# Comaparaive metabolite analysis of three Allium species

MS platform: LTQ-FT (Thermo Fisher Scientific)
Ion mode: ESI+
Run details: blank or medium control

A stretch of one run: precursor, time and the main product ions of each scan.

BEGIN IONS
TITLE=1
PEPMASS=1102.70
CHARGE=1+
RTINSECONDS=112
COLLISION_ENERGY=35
339.24 63
485.28 199
486.26 175
504.25 58
607.22 76
608.33 42
647.29 293
648.30 128
665.28 999
666.29 550
745.34 44
891.44 45
892.41 84
971.44 54
1043.47 135
1044.48 148
1083.53 182
1084.65 292
END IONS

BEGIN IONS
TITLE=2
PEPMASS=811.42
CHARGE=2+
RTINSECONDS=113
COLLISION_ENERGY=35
666.06 112
680.12 513
680.96 130
722.64 72
736.63 999
737.48 255
787.83 99
788.44 123
793.24 95
793.97 65
801.74 67
1065.45 78
1066.56 52
1164.59 153
1165.57 127
1166.60 56
1221.51 83
END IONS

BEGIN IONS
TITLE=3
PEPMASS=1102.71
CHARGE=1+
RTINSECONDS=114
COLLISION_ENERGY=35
339.18 86
485.34 241
486.31 180
504.33 61
607.27 108
608.36 62
647.34 267
648.33 233
665.29 999
666.28 806
892.31 128
893.27 65
971.38 59
989.54 40
1043.43 71
1044.38 187
1083.53 147
1084.57 318
END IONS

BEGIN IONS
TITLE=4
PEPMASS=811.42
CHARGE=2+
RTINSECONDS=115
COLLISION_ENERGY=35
665.82 75
666.53 109
680.06 435
681.03 91
722.70 128
736.60 999
737.51 150
788.20 179
793.17 62
794.02 43
801.85 64
1065.47 61
1066.54 40
1164.59 166
1165.56 80
1221.51 61
END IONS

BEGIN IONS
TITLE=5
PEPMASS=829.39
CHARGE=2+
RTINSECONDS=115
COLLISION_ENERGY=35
344.25 41
583.36 999
584.37 261
630.51 50
631.75 49
680.35 96
692.50 70
701.23 98
710.07 275
808.61 79
811.74 88
812.55 139
820.92 82
850.33 56
960.43 54
961.42 63
978.39 65
1040.28 44
1057.52 111
1058.38 385
1059.44 164
1075.45 202
1076.39 95
END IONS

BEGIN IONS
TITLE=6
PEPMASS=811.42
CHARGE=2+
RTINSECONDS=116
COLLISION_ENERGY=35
666.07 125
679.81 265
680.51 265
722.62 131
727.67 41
736.59 999
737.52 174
787.83 91
788.50 117
793.25 65
794.08 43
801.77 65
1065.50 61
1066.44 49
1164.50 160
1165.51 94
1221.60 84
END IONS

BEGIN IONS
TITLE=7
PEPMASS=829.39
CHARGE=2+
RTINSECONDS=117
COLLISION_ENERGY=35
344.27 45
538.61 41
583.35 999
584.34 117
629.26 47
631.83 85
645.15 59
680.44 91
692.57 46
700.85 55
701.62 84
707.51 81
710.04 240
808.64 66
811.24 41
812.19 163
821.30 41
850.28 65
960.37 51
961.29 67
978.38 70
1040.47 50
1057.26 83
1058.42 398
1059.36 123
1075.37 219
1076.45 97
END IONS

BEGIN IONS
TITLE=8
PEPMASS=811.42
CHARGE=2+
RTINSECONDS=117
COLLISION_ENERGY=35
308.25 45
665.83 131
666.59 127
680.05 795
681.01 152
722.66 171
727.66 53
728.50 40
736.43 999
737.07 923
787.84 198
788.63 179
793.10 101
793.87 50
801.73 86
994.49 57
1065.48 114
1066.44 67
1164.55 241
1165.55 157
1166.56 54
1221.55 96
1222.60 80
END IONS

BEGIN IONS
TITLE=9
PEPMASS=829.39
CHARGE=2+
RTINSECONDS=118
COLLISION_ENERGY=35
344.40 64
526.41 43
538.36 57
583.37 999
584.43 185
631.83 67
662.74 42
680.38 64
692.29 58
701.09 138
701.97 40
707.38 64
707.98 49
710.05 307
808.31 56
811.81 140
812.42 77
820.81 56
850.35 77
978.44 69
1040.31 67
1057.26 101
1058.37 331
1059.38 150
1075.35 229
1076.39 88
END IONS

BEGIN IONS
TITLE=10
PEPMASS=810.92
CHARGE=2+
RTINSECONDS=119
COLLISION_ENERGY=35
666.04 121
680.07 441
680.87 62
722.67 152
736.61 999
737.45 89
788.14 132
793.29 53
1065.55 65
1164.52 173
1165.57 99
1221.61 57
1222.62 59
END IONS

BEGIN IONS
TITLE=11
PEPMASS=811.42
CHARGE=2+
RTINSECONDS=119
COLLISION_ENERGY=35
666.13 153
680.10 475
681.01 120
722.72 132
727.75 54
736.60 999
737.50 171
788.16 171
789.15 70
793.25 95
802.04 51
1065.45 78
1066.50 42
1164.54 191
1165.58 100
1166.53 51
1221.53 64
1222.60 62
END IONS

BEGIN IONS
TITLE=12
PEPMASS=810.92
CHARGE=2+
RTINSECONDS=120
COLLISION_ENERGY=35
665.76 100
666.55 71
680.10 478
680.94 86
722.61 165
727.79 53
736.58 999
737.41 157
787.84 125
788.59 124
793.36 71
994.50 50
1065.56 88
1066.55 46
1164.59 166
1165.57 91
1221.54 66
1222.59 55
END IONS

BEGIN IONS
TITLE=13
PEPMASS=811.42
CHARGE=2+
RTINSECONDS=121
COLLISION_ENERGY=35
666.04 87
679.81 306
680.51 433
681.49 44
722.61 192
727.70 70
736.33 591
737.08 999
788.16 211
789.18 66
792.71 54
793.77 122
801.70 61
1065.53 94
1066.45 57
1164.52 174
1165.59 150
1221.51 64
1222.45 75
END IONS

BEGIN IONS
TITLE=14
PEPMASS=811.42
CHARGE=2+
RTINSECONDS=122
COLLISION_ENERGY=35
665.86 82
666.64 69
680.09 515
681.07 80
722.61 151
736.61 999
737.49 181
787.84 99
788.67 122
793.11 66
801.71 55
1065.53 52
1164.58 160
1165.58 103
1221.60 70
1222.63 42
END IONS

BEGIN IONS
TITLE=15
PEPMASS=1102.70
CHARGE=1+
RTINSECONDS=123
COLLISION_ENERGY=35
339.10 64
372.12 47
485.31 147
486.18 214
487.32 49
599.42 40
607.29 97
608.32 80
637.54 45
647.30 260
648.27 281
665.32 679
666.32 999
834.99 40
891.27 45
892.31 122
893.47 54
971.60 53
989.41 59
1043.50 49
1044.46 271
1083.76 65
1084.72 403
END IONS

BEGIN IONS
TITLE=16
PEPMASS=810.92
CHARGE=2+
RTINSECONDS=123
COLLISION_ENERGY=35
665.80 66
666.60 45
679.83 252
680.46 229
722.58 83
736.58 999
737.44 79
788.13 141
793.66 105
994.47 44
1065.47 66
1164.52 148
1165.53 123
1221.58 76
1222.63 43
END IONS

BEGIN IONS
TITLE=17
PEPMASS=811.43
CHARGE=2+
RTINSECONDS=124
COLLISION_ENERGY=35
665.80 72
666.47 93
680.08 478
680.97 116
722.36 75
723.00 74
727.88 51
736.58 999
737.50 219
787.88 91
788.63 121
793.17 70
793.98 68
801.75 71
1065.52 77
1164.58 139
1165.61 85
1221.60 65
END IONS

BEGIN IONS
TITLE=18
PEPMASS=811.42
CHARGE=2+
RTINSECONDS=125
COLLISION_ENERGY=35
665.76 73
666.56 82
679.81 239
680.57 313
722.40 61
723.04 72
736.59 999
737.48 184
788.10 176
789.11 52
793.22 59
793.91 46
801.79 52
994.44 45
1065.47 66
1066.48 45
1164.54 160
1165.57 76
1221.55 58
1222.54 43
END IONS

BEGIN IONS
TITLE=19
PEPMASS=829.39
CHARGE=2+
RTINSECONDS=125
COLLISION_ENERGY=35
526.42 45
583.39 999
584.38 252
630.34 60
631.88 155
645.01 45
680.38 82
692.54 68
701.09 98
701.82 61
707.72 74
709.85 147
710.56 190
808.61 75
811.76 95
812.41 109
813.03 85
820.66 57
850.37 56
960.28 55
961.41 51
978.38 49
1040.25 52
1057.36 88
1058.38 356
1059.32 180
1075.38 294
1076.43 110
END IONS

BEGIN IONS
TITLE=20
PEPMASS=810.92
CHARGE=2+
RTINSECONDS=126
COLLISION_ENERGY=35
666.08 128
680.06 495
680.94 61
722.66 141
727.73 60
736.57 999
737.39 135
788.12 180
793.08 83
1065.50 84
1066.48 52
1164.49 177
1165.51 103
1221.58 65
1222.61 45
END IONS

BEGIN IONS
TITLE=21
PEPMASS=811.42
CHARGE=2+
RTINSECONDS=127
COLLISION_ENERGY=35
456.23 40
666.12 194
679.91 495
680.54 390
722.65 195
723.51 63
728.06 56
736.34 999
737.08 861
737.97 71
788.04 251
789.04 73
793.22 103
794.13 45
801.86 76
994.43 79
1065.52 123
1066.47 65
1164.54 266
1165.50 156
1166.57 51
1221.58 127
1222.59 80
END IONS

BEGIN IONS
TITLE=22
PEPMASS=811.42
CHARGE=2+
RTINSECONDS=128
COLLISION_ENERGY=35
666.07 136
680.12 561
681.07 73
722.90 145
736.59 999
737.49 190
788.10 177
793.59 73
801.67 48
1065.48 72
1066.53 44
1164.57 169
1165.49 80
1221.52 60
END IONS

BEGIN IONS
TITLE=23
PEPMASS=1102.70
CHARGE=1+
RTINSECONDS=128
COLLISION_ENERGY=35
339.26 114
485.31 212
486.23 218
487.32 41
504.31 52
514.23 47
607.24 90
608.35 111
647.46 305
648.27 197
665.24 999
666.24 840
891.83 69
892.59 131
893.47 63
971.54 44
989.58 59
1043.49 63
1044.46 251
1074.58 44
1083.56 123
1084.63 495
END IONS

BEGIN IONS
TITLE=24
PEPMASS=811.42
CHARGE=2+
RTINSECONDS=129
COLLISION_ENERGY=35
665.79 70
666.46 97
679.88 286
680.52 256
722.65 116
727.70 48
736.61 999
737.51 167
788.09 177
789.13 47
793.15 55
794.32 46
801.79 63
994.51 44
1065.44 55
1066.46 48
1164.48 148
1165.55 115
1166.65 42
1221.51 59
1222.60 45
END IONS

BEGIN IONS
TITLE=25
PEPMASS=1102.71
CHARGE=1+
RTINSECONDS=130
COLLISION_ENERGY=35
339.14 61
485.32 172
486.27 118
504.30 40
598.37 46
607.30 92
647.29 277
648.34 97
665.25 999
666.29 310
891.44 60
892.39 87
970.49 41
1043.41 142
1044.37 60
1083.56 195
1084.63 186
END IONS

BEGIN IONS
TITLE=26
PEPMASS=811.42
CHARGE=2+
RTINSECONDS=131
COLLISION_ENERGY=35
665.84 75
666.59 81
680.10 553
681.04 114
722.37 71
723.07 75
736.58 999
737.46 165
787.82 83
788.58 115
793.62 67
1065.52 68
1066.52 44
1164.60 164
1165.58 99
1221.60 59
END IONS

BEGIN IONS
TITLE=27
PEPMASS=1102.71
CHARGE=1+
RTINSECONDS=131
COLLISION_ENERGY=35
339.32 81
485.31 189
486.23 151
504.26 45
607.33 99
608.36 51
647.31 262
648.38 186
665.32 999
666.31 576
891.46 58
892.39 102
893.40 63
971.50 61
989.49 40
1043.45 102
1044.43 134
1083.56 171
1084.71 226
END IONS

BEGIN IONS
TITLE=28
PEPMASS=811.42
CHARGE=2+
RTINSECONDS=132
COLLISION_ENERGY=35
665.78 62
666.54 85
680.07 460
681.04 95
722.71 134
727.83 40
736.60 999
737.51 227
788.10 200
789.20 51
793.21 70
801.77 71
1065.49 70
1066.51 41
1164.55 158
1165.54 95
1221.57 65
1222.54 54
END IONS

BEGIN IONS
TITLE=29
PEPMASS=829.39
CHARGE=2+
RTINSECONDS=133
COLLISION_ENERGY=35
344.33 62
583.39 999
584.36 166
632.01 103
645.05 52
680.42 93
692.58 82
698.68 40
701.19 104
707.58 76
710.12 262
797.67 48
808.58 81
812.05 234
820.79 54
850.35 60
960.42 58
961.38 46
978.47 79
987.40 43
1040.19 42
1057.34 107
1058.33 386
1059.38 141
1075.38 224
1076.38 82
END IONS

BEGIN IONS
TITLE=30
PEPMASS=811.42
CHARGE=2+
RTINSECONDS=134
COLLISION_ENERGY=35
308.28 45
456.28 40
666.00 185
667.07 43
680.10 880
681.08 146
722.60 183
727.99 76
736.31 999
736.91 811
737.55 256
788.14 316
788.99 58
792.88 45
793.68 128
801.78 100
994.49 56
1065.56 112
1066.59 58
1164.52 289
1165.54 178
1166.53 53
1221.53 129
1222.55 71
END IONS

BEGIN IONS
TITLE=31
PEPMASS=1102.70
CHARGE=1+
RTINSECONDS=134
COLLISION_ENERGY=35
339.27 73
485.31 172
486.22 157
504.34 51
607.23 94
608.28 52
647.28 246
648.35 155
665.32 999
666.30 555
891.60 53
892.48 89
1043.42 122
1044.50 139
1083.69 154
1084.63 268
END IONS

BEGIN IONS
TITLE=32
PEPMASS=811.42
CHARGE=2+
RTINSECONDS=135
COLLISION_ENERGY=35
666.09 138
680.07 487
681.06 97
722.45 82
723.24 64
727.76 53
736.61 999
737.49 206
788.13 190
789.14 45
793.17 64
794.14 53
801.73 69
994.47 45
1065.49 82
1164.58 151
1165.53 87
1166.56 41
1221.55 61
1222.48 50
END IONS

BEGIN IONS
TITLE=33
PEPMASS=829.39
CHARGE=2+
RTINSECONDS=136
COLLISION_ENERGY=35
344.22 61
538.49 58
583.34 999
584.40 179
631.97 92
680.36 123
692.57 124
701.11 123
707.42 49
709.81 185
710.52 123
797.64 58
808.56 63
812.09 244
820.84 57
850.38 72
960.44 59
961.48 72
978.35 89
1057.42 90
1058.37 424
1059.48 160
1075.35 226
1076.32 90
1620.77 45
END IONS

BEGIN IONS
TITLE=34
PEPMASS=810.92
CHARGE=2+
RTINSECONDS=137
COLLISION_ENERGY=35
665.97 141
679.80 365
680.47 260
722.64 125
727.89 82
736.57 999
737.41 126
787.79 110
788.63 72
793.55 90
1065.49 93
1066.47 51
1164.51 187
1165.52 126
1221.54 77
1222.64 65
END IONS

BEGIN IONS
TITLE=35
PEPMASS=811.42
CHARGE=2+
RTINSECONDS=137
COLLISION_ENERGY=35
665.80 68
666.59 53
680.07 422
680.92 84
722.36 53
723.09 84
736.60 999
737.53 124
787.83 96
788.46 112
793.20 67
794.03 46
801.73 59
1065.43 63
1164.53 153
1165.56 100
1221.61 63
END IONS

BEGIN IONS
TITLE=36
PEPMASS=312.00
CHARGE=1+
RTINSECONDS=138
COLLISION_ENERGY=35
177.09 50
204.00 168
206.06 86
209.09 48
210.08 59
211.07 66
245.21 90
246.06 517
247.07 208
248.04 308
249.15 41
269.00 81
269.92 489
283.14 245
284.04 999
END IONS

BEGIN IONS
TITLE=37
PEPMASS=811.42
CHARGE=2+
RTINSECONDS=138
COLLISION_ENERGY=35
665.82 69
666.52 84
680.11 479
681.05 79
722.36 69
723.12 89
736.62 999
737.51 176
787.81 80
788.57 109
793.87 53
801.66 54
1065.51 54
1066.51 47
1164.58 151
1165.54 116
1221.63 59
END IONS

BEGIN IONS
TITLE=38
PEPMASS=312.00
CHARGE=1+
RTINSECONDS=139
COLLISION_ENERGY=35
177.05 53
204.04 187
206.04 107
210.06 54
211.08 71
245.33 57
246.13 619
247.11 154
248.01 323
249.10 52
269.91 544
283.12 155
284.00 999
END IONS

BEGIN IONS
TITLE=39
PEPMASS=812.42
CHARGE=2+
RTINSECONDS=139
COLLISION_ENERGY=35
666.21 55
666.91 115
667.65 45
680.35 357
681.10 390
682.01 52
722.94 58
723.60 114
728.69 65
736.72 421
737.43 999
738.04 339
789.08 302
794.18 152
795.16 50
802.39 48
803.09 72
1066.46 62
1067.50 74
1164.58 72
1165.53 142
1166.57 178
1167.56 50
1222.59 40
1223.59 74
END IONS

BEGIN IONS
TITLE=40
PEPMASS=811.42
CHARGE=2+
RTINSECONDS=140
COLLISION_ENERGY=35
666.01 115
680.08 508
680.99 98
722.48 82
723.14 83
728.00 53
736.59 999
737.47 215
788.11 185
789.15 40
793.73 103
801.74 72
1065.50 80
1164.55 158
1165.55 110
1221.65 72
1222.66 41
END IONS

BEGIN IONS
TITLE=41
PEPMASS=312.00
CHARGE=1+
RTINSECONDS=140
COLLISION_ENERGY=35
176.94 60
204.06 195
206.09 76
210.07 42
211.01 63
246.03 571
247.11 101
248.08 279
249.13 44
270.04 460
283.94 999
END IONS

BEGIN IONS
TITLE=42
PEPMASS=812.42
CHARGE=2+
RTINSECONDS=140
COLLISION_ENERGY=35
666.07 57
667.00 127
680.24 250
681.09 499
722.71 52
723.61 120
736.81 418
737.59 999
738.51 76
788.89 151
789.67 149
794.30 127
795.20 48
802.67 117
1066.59 77
1164.58 51
1165.57 118
1166.57 125
1167.56 51
1222.83 56
1223.65 54
END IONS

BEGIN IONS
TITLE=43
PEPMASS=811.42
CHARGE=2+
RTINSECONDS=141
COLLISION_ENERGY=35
665.85 68
666.64 77
680.12 479
681.03 108
722.39 82
723.06 74
736.59 999
737.53 226
788.07 162
789.05 67
793.65 71
801.79 77
1065.47 66
1066.62 53
1164.58 154
1165.54 117
1221.62 81
1222.62 48
END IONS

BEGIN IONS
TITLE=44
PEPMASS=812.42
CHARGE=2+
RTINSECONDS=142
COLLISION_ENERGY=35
666.75 116
680.64 451
681.51 148
723.59 135
737.17 999
738.12 312
788.90 141
789.62 99
794.22 74
795.04 42
802.67 96
1067.46 45
1164.43 51
1165.63 120
1166.60 130
1167.60 50
END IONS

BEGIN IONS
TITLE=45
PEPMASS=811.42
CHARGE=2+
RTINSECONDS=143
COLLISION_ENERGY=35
666.15 218
680.11 779
681.07 111
722.69 200
727.89 58
736.37 999
737.04 943
738.01 46
788.13 318
789.01 77
793.14 132
793.84 59
801.70 99
994.49 76
1065.45 110
1066.45 61
1164.52 260
1165.55 152
1166.55 55
1221.55 111
1222.60 78
END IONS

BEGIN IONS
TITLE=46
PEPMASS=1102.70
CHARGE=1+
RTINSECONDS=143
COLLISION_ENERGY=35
339.28 55
485.23 115
486.24 203
487.31 61
504.23 56
505.35 42
607.30 86
608.45 89
633.17 45
647.33 191
648.41 232
665.32 763
666.31 999
745.59 54
892.32 89
893.39 86
971.56 67
989.44 63
1044.45 231
1083.95 54
1084.70 350
END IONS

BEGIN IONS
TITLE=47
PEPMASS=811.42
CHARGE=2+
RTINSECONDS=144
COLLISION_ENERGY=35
308.21 42
666.04 143
680.13 768
681.04 104
722.68 215
723.58 42
727.99 78
736.34 785
737.04 999
737.97 51
788.14 277
793.15 108
794.13 62
801.64 57
994.38 62
995.43 44
1065.47 92
1066.45 57
1164.45 243
1165.52 166
1166.59 59
1221.53 91
1222.65 74
END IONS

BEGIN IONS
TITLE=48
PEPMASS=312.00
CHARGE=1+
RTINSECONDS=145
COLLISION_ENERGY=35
177.03 81
204.02 196
205.95 104
209.11 46
210.04 43
211.15 55
246.01 591
247.12 133
248.03 278
249.10 50
269.88 527
283.36 84
284.02 999
END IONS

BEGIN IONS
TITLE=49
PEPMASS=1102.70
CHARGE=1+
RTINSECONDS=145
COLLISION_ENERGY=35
339.29 53
372.32 56
485.30 234
486.25 167
504.38 43
514.29 52
607.29 123
608.32 66
647.36 250
648.43 282
665.31 992
666.39 999
745.33 48
891.38 43
892.40 150
893.41 100
989.53 62
1043.74 105
1044.56 200
1074.47 47
1083.60 116
1084.57 488
END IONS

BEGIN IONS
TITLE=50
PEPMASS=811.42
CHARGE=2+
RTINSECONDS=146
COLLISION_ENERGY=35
666.06 134
680.05 508
681.03 103
722.64 122
723.53 41
727.74 47
736.59 999
737.50 214
788.08 208
789.07 72
793.18 59
794.11 48
801.66 89
994.55 41
1065.50 88
1066.57 44
1164.53 177
1165.51 97
1221.54 57
1222.54 53
END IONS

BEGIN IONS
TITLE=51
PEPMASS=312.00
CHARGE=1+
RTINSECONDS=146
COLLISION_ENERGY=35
177.08 49
203.96 209
205.96 72
210.08 54
211.10 67
246.03 541
247.11 110
248.10 302
269.97 573
283.04 72
284.09 999
END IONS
